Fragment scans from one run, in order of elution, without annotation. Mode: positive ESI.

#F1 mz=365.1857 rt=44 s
93.036 572
95.051 507
105.038 997
107.054 664
109.033 578
119.055 857
121.035 538
121.071 559
123.051 807
131.057 821
133.073 688
135.053 747
137.032 575
137.067 631
145.074 999
147.055 833
149.070 704
151.049 571
157.076 765
159.058 555
159.091 627
161.071 659
163.051 603
169.077 589
173.073 532
175.089 725
177.068 524
189.069 494

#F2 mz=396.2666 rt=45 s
91.020 496
97.031 333
109.034 644
119.055 459
121.035 379
121.071 348
123.051 658
131.057 519
133.072 498
135.052 554
145.075 655
147.054 553
147.091 417
149.070 448
153.066 516
157.077 448
159.092 447
161.071 999
163.049 370
163.087 396
165.065 439
171.094 446
173.071 571
175.089 374
177.067 490
376.172 570
394.185 468
396.263 492

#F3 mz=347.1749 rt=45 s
93.036 539
105.037 908
107.055 728
109.034 441
119.056 906
121.035 502
123.050 586
131.056 592
133.073 636
135.053 999
143.059 776
145.074 769
147.055 693
147.090 412
149.070 786
155.060 524
157.077 541
159.055 691
159.093 514
161.072 840
163.050 464
165.067 441
169.075 561
171.092 520
173.072 733
175.089 601
183.094 458
187.090 490

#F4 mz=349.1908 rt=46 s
91.020 383
93.036 407
95.016 410
105.038 900
107.054 479
109.034 652
119.056 906
121.036 595
121.072 525
123.051 416
131.058 800
133.073 888
135.053 798
143.058 640
145.075 999
147.053 521
149.070 764
157.076 779
159.056 426
159.092 589
161.071 781
163.088 396
165.067 491
169.078 514
173.073 468
175.089 535
187.090 475
197.111 393

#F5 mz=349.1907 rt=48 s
91.020 407
93.036 560
95.016 451
105.038 824
107.054 568
109.033 637
119.055 999
121.035 468
121.072 453
123.050 446
131.057 740
133.073 848
135.052 783
143.059 501
145.075 882
147.054 691
147.091 473
149.070 771
157.076 731
159.056 499
159.092 676
161.071 925
163.052 416
169.077 534
171.093 474
173.074 614
175.088 580
183.094 444

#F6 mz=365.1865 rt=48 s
93.037 457
95.052 443
105.038 858
107.054 729
109.034 671
117.040 426
119.056 836
123.051 705
131.057 501
133.072 639
135.052 705
137.068 434
143.059 731
145.075 999
147.054 840
147.090 417
149.071 604
151.048 480
153.066 489
157.077 767
159.055 447
159.092 483
161.071 620
163.087 419
165.067 596
173.073 675
175.088 650
177.068 469

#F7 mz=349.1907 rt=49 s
91.020 396
93.036 487
95.016 364
105.038 729
107.054 999
109.033 399
119.056 796
121.071 479
123.052 449
129.041 360
131.057 681
133.073 896
135.053 980
137.068 464
143.059 619
145.074 954
147.054 628
147.090 412
149.070 936
157.075 700
159.055 378
159.092 498
161.071 697
171.093 393
173.073 493
175.089 544
177.068 405
183.093 361

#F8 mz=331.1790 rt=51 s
91.020 549
93.036 572
105.038 811
107.054 487
109.033 523
117.039 469
119.056 993
121.036 456
123.051 541
131.057 710
133.073 901
135.052 947
142.050 441
143.058 774
145.074 847
147.054 829
147.091 554
149.069 758
157.076 843
159.055 486
159.092 603
161.071 999
163.050 619
169.077 750
171.092 804
173.072 617
175.088 776
199.091 530

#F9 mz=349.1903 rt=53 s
91.020 360
93.036 518
95.015 386
105.038 758
107.054 679
109.033 466
119.056 689
121.035 320
121.071 324
131.057 569
133.072 529
135.053 440
143.058 617
145.074 999
147.053 481
147.091 361
149.070 580
157.075 556
159.056 402
159.092 402
161.071 584
163.049 402
163.088 474
169.077 406
171.093 363
173.072 433
175.089 413
183.094 318

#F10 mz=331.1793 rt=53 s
93.036 566
105.038 827
107.054 701
109.033 451
119.055 812
123.051 484
131.058 765
133.073 734
135.052 808
143.058 914
145.074 999
147.054 796
149.069 713
157.076 998
159.056 547
159.092 598
161.071 760
163.051 446
163.089 435
169.078 707
171.094 735
173.073 760
175.088 628
177.068 491
183.094 624
187.090 522
189.069 464
197.110 458

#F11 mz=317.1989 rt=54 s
93.036 529
95.016 398
95.052 401
105.038 902
107.053 877
109.034 533
119.056 809
121.071 619
131.057 928
133.073 857
135.053 641
143.059 724
145.075 999
147.054 494
147.090 500
149.070 536
157.076 811
159.056 658
159.092 777
161.071 760
161.108 387
169.078 397
171.093 564
173.073 445
173.110 440
175.089 624
183.094 403
197.111 424

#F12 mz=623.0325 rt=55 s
125.963 39
289.930 52
331.943 93
351.950 81
353.948 42
393.962 184
413.971 102
415.966 124
455.983 188
457.980 56
475.990 165
477.984 324
478.988 36
540.003 882
541.003 91
558.014 290
559.020 40
623.031 999

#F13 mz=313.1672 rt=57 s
81.034 414
91.021 449
105.038 999
107.055 683
109.034 431
119.055 993
131.056 724
133.074 591
135.053 592
143.058 777
145.075 703
147.053 635
149.069 599
155.060 576
157.075 548
159.054 679
159.091 715
161.072 763
163.051 526
169.077 573
171.094 704
173.072 814
175.087 543
183.094 403
185.074 410
195.095 429
209.110 490
213.106 393

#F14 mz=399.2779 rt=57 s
119.055 217
121.072 180
123.051 129
135.053 182
139.048 233
147.053 139
149.070 135
153.065 311
161.072 154
163.088 143
165.067 211
167.083 342
177.068 302
185.107 143
195.081 373
209.098 519
227.125 231
231.121 293
245.137 317
249.133 389
255.121 224
267.144 519
273.133 999
291.145 789
309.158 207
336.206 196
354.217 691
355.220 131

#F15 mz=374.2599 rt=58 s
93.037 30
105.038 55
107.055 45
119.056 62
123.051 33
131.059 51
133.073 49
135.054 35
143.061 39
145.074 62
147.054 39
157.076 30
159.057 29
159.093 41
161.073 39
163.052 32
171.092 35
173.074 41
177.066 39
183.095 29
213.108 35
311.192 50
355.177 33
356.251 52
357.158 30
359.169 29
372.175 47
374.260 999

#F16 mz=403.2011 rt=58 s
105.037 62
119.055 43
131.057 29
135.053 38
149.034 33
161.071 43
177.068 29
185.112 30
189.067 148
190.070 35
199.092 34
203.085 30
230.172 56
233.093 33
235.077 53
248.184 88
259.116 213
260.120 31
274.133 34
301.169 32
327.181 56
357.156 34
359.173 31
371.166 40
387.168 102
389.189 40
401.185 52
403.202 999

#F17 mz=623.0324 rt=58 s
289.927 45
311.934 43
331.942 73
351.950 63
373.957 52
393.964 162
413.970 115
415.966 108
455.984 160
457.976 41
475.991 192
477.985 350
540.004 828
541.007 113
558.015 293
623.032 999

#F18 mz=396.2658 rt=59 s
93.036 330
105.039 550
107.055 341
117.039 413
121.034 327
121.072 518
123.052 496
133.073 349
135.053 747
143.057 326
145.074 884
147.055 343
149.070 392
151.049 448
159.090 678
161.069 530
165.066 428
167.083 527
175.091 386
177.070 353
183.091 332
187.088 469
191.086 352
195.096 365
273.135 494
354.225 380
376.242 359
378.231 999

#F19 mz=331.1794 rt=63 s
91.020 533
93.036 393
105.038 624
107.054 384
109.034 385
119.056 679
123.051 404
131.057 999
133.073 550
135.052 414
143.059 662
145.074 909
147.054 459
149.034 409
149.071 483
155.060 474
157.076 953
159.056 492
159.093 640
161.071 601
163.051 639
169.076 576
171.093 412
173.073 643
175.089 618
183.095 545
189.069 542
199.091 380

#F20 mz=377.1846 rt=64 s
93.036 11
105.038 14
109.033 15
119.056 11
131.057 10
133.073 15
135.052 17
143.060 15
145.075 22
147.055 12
149.069 12
157.076 12
159.054 13
159.092 13
161.072 11
163.050 17
169.076 15
175.088 10
177.067 12
183.094 14
187.089 13
359.173 336
360.177 67
361.183 11
375.169 46
375.204 126
375.254 10
377.184 999

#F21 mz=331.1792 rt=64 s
91.020 416
93.036 428
105.038 999
107.053 557
109.033 579
117.039 392
119.055 805
121.036 429
121.072 425
131.057 669
133.073 862
135.052 755
143.058 760
145.075 722
147.054 720
147.090 431
149.070 468
157.076 702
159.055 816
159.093 546
161.071 596
163.050 488
169.077 573
171.092 522
173.073 504
175.052 423
175.088 463
197.112 397

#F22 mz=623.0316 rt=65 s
289.928 55
290.913 41
331.943 116
351.951 52
353.945 39
393.963 168
413.973 117
415.966 114
455.982 150
457.978 52
475.989 191
477.985 343
540.004 874
541.009 86
558.016 273
623.033 999

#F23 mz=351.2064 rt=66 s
93.037 422
95.015 465
105.038 893
107.053 562
109.034 580
117.039 396
119.056 851
121.071 567
123.051 582
131.057 900
133.074 751
135.052 710
137.067 461
143.058 797
145.075 999
147.054 528
147.091 470
149.071 707
157.075 666
159.056 390
159.091 611
161.071 831
169.077 408
171.093 471
173.072 460
175.089 693
183.095 422
187.091 458

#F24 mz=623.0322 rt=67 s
287.934 39
289.929 59
290.914 40
331.942 83
351.948 65
393.963 155
413.969 102
415.965 125
455.982 172
457.979 67
475.989 160
477.985 289
478.983 46
540.004 759
541.006 79
558.014 287
623.032 999

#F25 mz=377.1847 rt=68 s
105.038 50
107.052 45
109.069 51
119.055 71
123.051 34
125.030 40
131.056 36
133.072 59
135.054 47
143.058 50
145.074 56
147.054 39
149.069 50
151.050 49
157.078 34
159.055 52
159.092 47
163.047 37
167.085 32
169.077 35
171.092 69
173.107 33
175.088 56
187.090 50
359.173 281
360.176 69
375.205 995
377.185 999

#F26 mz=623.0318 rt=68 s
269.923 47
289.929 53
291.925 36
329.946 36
331.943 66
351.950 64
373.959 42
393.962 172
413.969 111
415.966 116
455.983 143
457.980 57
475.990 202
477.985 283
478.985 41
540.004 783
541.006 95
558.015 273
623.032 999

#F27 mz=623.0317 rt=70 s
287.932 38
289.930 38
331.943 77
333.937 48
351.949 72
353.945 49
393.961 163
413.971 123
415.966 95
455.982 137
457.981 44
475.990 184
477.985 314
478.984 42
540.004 869
541.009 89
558.013 260
623.031 999

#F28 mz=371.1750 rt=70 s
95.017 96
95.050 120
105.037 199
109.032 152
119.054 121
121.073 115
123.014 112
123.052 95
125.070 101
131.055 125
133.072 190
135.052 117
143.059 120
145.074 137
147.091 103
149.070 100
159.091 122
161.072 189
175.052 120
175.090 199
177.106 99
185.111 114
187.090 118
189.107 111
213.106 129
355.177 97
369.162 114
371.174 999

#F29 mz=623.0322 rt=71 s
125.963 39
289.927 55
331.942 100
351.950 63
353.948 44
373.954 49
393.963 232
413.972 97
415.967 113
455.981 167
457.979 42
475.989 178
477.985 312
540.003 838
541.007 105
558.015 304
623.032 999

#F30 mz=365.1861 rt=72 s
91.019 477
105.038 545
107.054 491
109.033 624
119.055 999
121.035 567
123.051 526
131.057 683
133.073 810
135.052 696
137.068 583
143.058 740
145.074 880
147.053 731
157.076 586
159.056 406
159.091 526
161.072 739
163.050 444
165.068 698
169.078 423
171.092 412
173.073 465
175.088 640
177.065 478
183.093 431
185.111 426
187.089 444

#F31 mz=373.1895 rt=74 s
105.038 23
107.053 40
119.057 35
123.053 22
131.058 40
133.073 52
143.058 22
147.056 28
149.079 36
161.071 29
163.097 35
169.075 26
173.076 35
175.051 25
176.107 23
177.065 33
187.090 29
189.066 33
203.128 22
205.113 67
219.118 24
287.186 26
343.142 28
355.179 39
357.154 24
371.174 287
371.261 226
373.189 999

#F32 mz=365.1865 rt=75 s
91.019 381
93.036 437
95.052 352
105.038 716
107.054 465
109.034 603
119.056 806
121.035 639
121.071 391
123.050 398
131.057 926
133.073 687
135.053 999
143.057 426
145.075 597
147.055 697
149.070 443
153.065 392
157.077 668
159.056 421
159.092 370
161.070 554
163.051 549
163.086 454
171.093 435
173.073 612
175.052 352
175.090 558

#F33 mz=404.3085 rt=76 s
107.042 20
120.051 17
133.073 13
135.053 13
151.049 9
159.091 9
161.072 8
174.104 17
177.129 117
178.133 22
179.095 10
193.090 8
221.100 8
251.108 45
298.203 31
299.207 15
301.164 22
316.215 163
317.219 27
358.229 52
359.173 11
359.226 10
373.155 10
386.295 18
387.171 12
389.186 13
402.287 12
404.309 999

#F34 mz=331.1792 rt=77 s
93.036 516
95.015 579
95.051 452
105.038 932
107.055 752
119.056 943
123.051 476
131.057 666
133.073 722
135.053 639
143.059 721
145.075 740
147.055 564
149.070 511
157.076 999
159.056 453
159.093 614
161.071 895
163.051 474
169.078 634
171.092 600
173.074 477
175.089 627
177.068 490
185.109 370
187.090 491
189.069 479
209.114 373

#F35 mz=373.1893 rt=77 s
81.032 30
95.053 41
105.037 34
107.054 34
111.050 35
133.074 51
145.077 60
147.088 39
157.075 47
159.093 39
161.072 32
169.066 35
175.050 41
175.089 39
187.088 36
189.066 65
191.089 31
197.110 30
217.066 31
273.129 35
309.173 31
317.154 35
355.176 103
356.184 32
357.201 33
371.173 434
371.261 133
373.190 999

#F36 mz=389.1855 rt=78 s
93.036 49
105.036 37
131.058 45
133.073 65
135.053 35
142.052 36
143.058 46
145.073 65
149.070 39
173.072 39
175.049 51
175.086 37
177.063 51
183.095 39
189.069 38
191.081 44
205.064 48
219.081 56
313.167 40
327.183 68
341.165 41
343.176 48
357.158 101
369.160 50
371.171 59
373.191 86
387.169 293
389.186 999

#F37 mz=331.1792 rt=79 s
91.020 523
93.036 604
105.038 999
107.054 514
109.033 584
119.055 764
123.051 603
129.041 507
131.057 653
133.073 686
135.052 862
143.058 587
145.074 876
147.054 584
149.070 579
155.060 459
157.076 729
159.055 627
159.092 689
161.071 604
163.051 573
165.066 442
169.078 549
171.092 534
173.073 497
175.051 460
175.088 648
189.069 649

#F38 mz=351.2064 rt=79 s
93.036 459
105.037 646
107.054 583
109.033 415
119.056 707
121.071 468
123.051 474
131.057 686
133.073 811
135.052 879
143.059 487
145.074 944
147.055 463
147.091 679
149.070 505
157.075 716
159.055 445
159.091 529
161.072 754
171.093 650
173.072 763
173.109 467
175.088 999
177.068 405
185.109 483
187.090 478
297.170 615
315.183 545

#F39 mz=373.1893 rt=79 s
91.020 34
105.037 65
107.056 46
119.057 27
135.053 41
145.075 51
147.054 34
149.079 52
157.078 37
159.094 38
161.071 38
162.091 32
163.097 41
164.106 29
169.076 33
187.090 33
192.099 29
202.125 30
204.107 37
205.069 27
205.112 68
213.024 30
315.144 25
355.175 69
357.194 30
371.174 465
371.259 223
373.189 999

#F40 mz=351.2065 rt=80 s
105.038 628
107.054 572
109.033 481
119.055 954
121.071 632
123.051 537
131.057 862
133.073 787
135.053 930
143.059 648
145.075 986
147.054 524
147.091 675
149.070 667
151.049 448
157.076 904
159.092 624
161.071 999
169.077 502
171.093 617
173.073 719
173.110 605
175.088 930
177.068 608
185.109 460
209.113 461
297.172 505
315.183 708

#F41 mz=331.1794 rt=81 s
91.020 596
93.036 352
105.037 654
107.054 519
109.033 372
119.056 744
123.052 476
129.041 444
131.057 770
133.073 768
135.054 682
137.068 380
143.058 585
145.075 846
147.053 390
149.069 401
155.060 513
157.076 999
159.057 729
159.092 470
161.071 793
163.050 455
171.094 524
175.090 568
183.094 510
187.090 402
189.070 368
195.095 377

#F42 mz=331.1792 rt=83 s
95.015 466
105.038 817
107.054 817
109.033 722
119.056 936
121.034 489
123.051 581
131.057 999
133.037 472
133.073 837
135.052 841
137.067 403
143.059 918
145.075 849
147.054 718
147.090 432
149.071 735
151.050 430
157.076 825
159.092 643
161.071 752
163.051 624
169.077 766
171.093 605
173.073 697
175.088 639
185.111 400
187.090 559

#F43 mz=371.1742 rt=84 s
81.033 62
93.037 91
105.038 161
107.053 72
109.071 58
119.056 109
121.071 144
131.056 58
133.072 110
143.060 57
145.074 106
149.078 105
151.049 83
155.060 55
157.076 59
159.091 77
161.071 90
163.097 58
165.066 65
167.048 55
173.111 63
203.097 63
204.105 62
205.112 140
213.108 76
287.186 73
289.124 57
371.174 999

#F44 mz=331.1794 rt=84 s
93.036 562
105.038 999
107.054 724
119.055 832
121.035 411
121.071 545
131.057 855
133.072 847
135.053 485
143.059 546
145.075 687
147.054 784
147.092 427
149.069 582
151.050 475
157.075 813
159.091 656
161.072 796
163.049 429
169.078 562
171.093 480
173.073 474
175.089 725
183.095 565
185.109 440
195.095 473
197.111 512
199.091 589

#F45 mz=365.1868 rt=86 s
91.020 455
93.036 694
95.016 467
105.038 831
107.054 659
119.056 435
121.035 492
123.051 999
131.057 447
133.073 544
135.053 438
137.068 393
139.048 522
143.059 608
145.075 919
147.054 517
149.070 758
153.028 396
157.076 746
159.093 534
161.071 671
163.088 475
165.066 396
167.046 648
169.079 500
171.092 513
175.052 593
215.086 671

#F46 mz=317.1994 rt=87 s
93.036 531
105.038 909
107.054 903
109.033 480
119.056 789
121.072 642
129.041 424
131.057 730
133.073 784
135.053 694
143.059 473
145.075 999
147.052 425
147.090 666
149.069 531
157.075 858
159.055 475
159.091 935
161.071 940
161.107 355
169.078 489
171.093 693
173.109 409
175.089 641
183.095 478
185.111 373
197.111 533
201.107 387

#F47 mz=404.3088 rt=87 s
107.042 7
120.050 8
121.061 11
133.073 7
143.058 5
149.072 6
159.091 7
161.071 5
177.128 193
178.132 36
188.023 8
233.101 5
247.115 7
263.069 5
271.078 12
272.084 5
298.203 12
301.165 11
316.218 33
355.146 14
373.153 57
374.155 12
385.152 6
386.299 19
387.172 24
387.298 7
389.185 7
404.308 999

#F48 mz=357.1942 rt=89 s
91.020 22
105.037 42
107.053 34
119.056 31
121.033 30
121.072 28
131.055 27
133.073 39
135.051 26
135.091 23
143.060 45
145.077 29
149.069 28
157.076 68
159.093 58
161.072 28
163.089 23
169.079 43
185.111 29
195.094 29
197.077 22
209.111 31
225.143 23
243.119 28
300.158 32
339.189 28
355.180 55
357.194 999

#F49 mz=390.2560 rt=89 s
107.054 122
119.054 124
121.072 114
131.058 114
133.074 131
143.060 91
145.075 206
147.055 129
147.090 109
149.070 103
151.049 144
157.076 205
159.093 114
161.072 111
163.051 221
171.094 125
173.072 127
173.110 101
175.052 149
175.089 104
177.068 999
178.073 110
183.093 109
195.097 98
201.107 98
209.112 104
213.108 136
390.258 148

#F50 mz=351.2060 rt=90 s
93.036 430
95.016 519
95.052 549
105.038 999
107.054 766
109.033 686
119.056 701
123.051 599
131.056 641
133.073 708
135.053 547
143.058 780
145.075 821
147.055 718
149.071 718
151.050 395
157.076 534
159.091 764
161.071 799
161.107 393
163.086 434
169.077 418
171.091 580
173.073 519
175.087 618
187.092 398
197.112 416
209.111 410

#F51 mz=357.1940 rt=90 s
93.037 29
109.036 23
119.056 41
121.072 28
131.056 33
143.061 27
145.040 44
145.073 44
147.093 29
149.073 30
151.086 32
155.058 28
157.075 30
159.094 25
163.087 23
165.065 21
169.079 25
170.080 27
175.091 25
185.106 24
205.071 23
229.105 32
257.142 23
300.157 41
316.214 32
339.185 22
355.178 28
357.195 999

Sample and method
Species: Sarcophyton trocheliophorum
Instrument: maXis
Study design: Soft coral Sarcophyton colonies were collected at many reef sites and extracted for untargeted LC-MS/MS metabolomics. The design allows comparison of chemistry between two species and between genetic clades of S. glaucum.
Extract: dichloromethane-methanol (1:1)
Material: soft coral tissue, dried
Latitude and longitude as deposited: 7.31 N, 134.52 E
Method: C18 reverse phase, ESI positive, maXis
Dataset: Sarcophyton coral samples from Palau
